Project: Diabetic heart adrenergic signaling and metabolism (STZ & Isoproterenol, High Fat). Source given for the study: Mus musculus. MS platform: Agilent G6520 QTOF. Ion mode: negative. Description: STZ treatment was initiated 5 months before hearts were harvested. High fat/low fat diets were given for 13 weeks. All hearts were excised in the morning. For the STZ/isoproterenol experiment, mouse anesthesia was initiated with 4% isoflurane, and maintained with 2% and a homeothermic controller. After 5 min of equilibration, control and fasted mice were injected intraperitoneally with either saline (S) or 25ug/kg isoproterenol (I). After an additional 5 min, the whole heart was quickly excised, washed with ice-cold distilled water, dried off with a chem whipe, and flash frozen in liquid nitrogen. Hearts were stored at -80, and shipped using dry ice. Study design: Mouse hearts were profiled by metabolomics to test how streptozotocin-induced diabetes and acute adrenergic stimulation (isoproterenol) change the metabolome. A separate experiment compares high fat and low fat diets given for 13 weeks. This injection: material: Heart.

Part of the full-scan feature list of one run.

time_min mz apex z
32.29 991.911 1.0e3 -
32.29 265.009 7.3e2 -
32.31 325.166 7.8e2 -
32.33 134.961 6.8e2 -
32.34 259.903 9.2e2 -
32.34 176.969 7.2e2 -
32.34 515.255 7.1e2 -
32.39 422.209 1.1e3 -
32.39 141.005 9.9e2 -
32.39 130.983 6.5e2 -
32.39 195.017 6.4e2 -
32.41 600.209 7.6e2 -
32.41 180.979 7.1e2 -
32.41 828.957 6.6e2 -
32.43 193.041 8.2e2 -
32.44 280.965 8.0e2 -
32.44 291.074 6.9e2 -
32.44 276.917 6.8e2 -
32.46 407.136 9.1e2 -
32.48 330.955 8.3e2 -
32.48 120.026 7.9e2 -
32.48 230.972 7.3e2 -
32.48 331.898 7.0e2 -
32.49 253.005 8.2e2 -
32.49 152.928 7.3e2 -
32.53 329.267 1.1e3 -
32.54 196.890 1.1e3 -
32.54 265.132 1.1e3 -
32.54 265.010 7.3e2 -
32.54 430.950 6.9e2 -
32.56 284.252 8.4e2 -
32.58 134.963 6.5e2 -
32.59 345.074 9.3e2 -
32.61 176.968 7.2e2 -
32.63 361.167 7.5e2 -
32.64 465.113 1.2e3 -
32.64 192.058 9.9e2 -
32.66 636.182 9.4e2 -
32.68 212.070 7.4e2 -
32.69 214.900 1.0e3 -
32.69 265.011 9.3e2 -
32.69 230.971 7.7e2 -
32.69 290.045 6.9e2 -
32.69 291.078 6.9e2 -
32.71 259.906 1.2e3 -
32.73 274.036 1.0e3 -
32.73 318.862 8.3e2 -
32.73 230.900 6.5e2 -
32.74 389.289 1.0e3 -
32.74 234.983 9.0e2 -
32.74 280.888 7.0e2 -
32.76 938.952 9.0e2 -
32.78 176.888 1.1e3 -
32.79 249.019 1.2e3 -
32.79 444.114 7.1e2 -
32.79 260.902 6.5e2 -
32.81 691.945 1.2e3 1
32.82 325.167 6.5e2 -
32.84 174.943 9.5e2 -
32.84 192.897 7.4e2 -
32.84 636.183 7.2e2 -
32.86 314.884 7.9e2 -
32.86 600.212 7.4e2 -
32.86 152.930 6.8e2 -
32.91 394.838 6.5e2 -
32.94 430.956 7.2e2 -
32.96 173.947 8.8e2 -
32.96 314.888 7.7e2 -
32.97 256.221 8.3e2 -
32.97 176.973 8.2e2 -
32.97 369.221 7.3e2 -
32.99 345.070 9.1e2 -
32.99 199.791 6.6e2 -
32.99 318.866 6.4e2 -
33.01 329.270 1.2e3 -
33.01 209.054 8.7e2 -
33.02 138.931 9.1e2 -
33.04 212.068 7.3e2 -
33.04 318.127 7.1e2 -
33.06 327.010 9.2e2 -
33.06 984.955 8.5e2 -
33.06 290.046 7.6e2 -
33.07 234.909 1.1e3 -
33.07 234.986 7.7e2 -
33.07 330.957 7.3e2 -
33.09 380.954 8.1e2 -
33.09 280.969 7.1e2 -
33.09 160.831 6.7e2 -
33.09 120.028 6.6e2 -
33.11 332.900 6.5e2 -
33.12 314.891 9.0e2 -
33.12 195.797 7.0e2 -
33.14 155.936 8.3e2 -
33.17 135.885 6.6e2 -
33.17 98.943 6.4e2 -
33.22 519.086 8.6e2 -
33.24 284.250 7.0e2 -
33.24 466.112 7.0e2 -
33.27 195.021 7.6e2 -
33.27 157.111 7.6e2 -
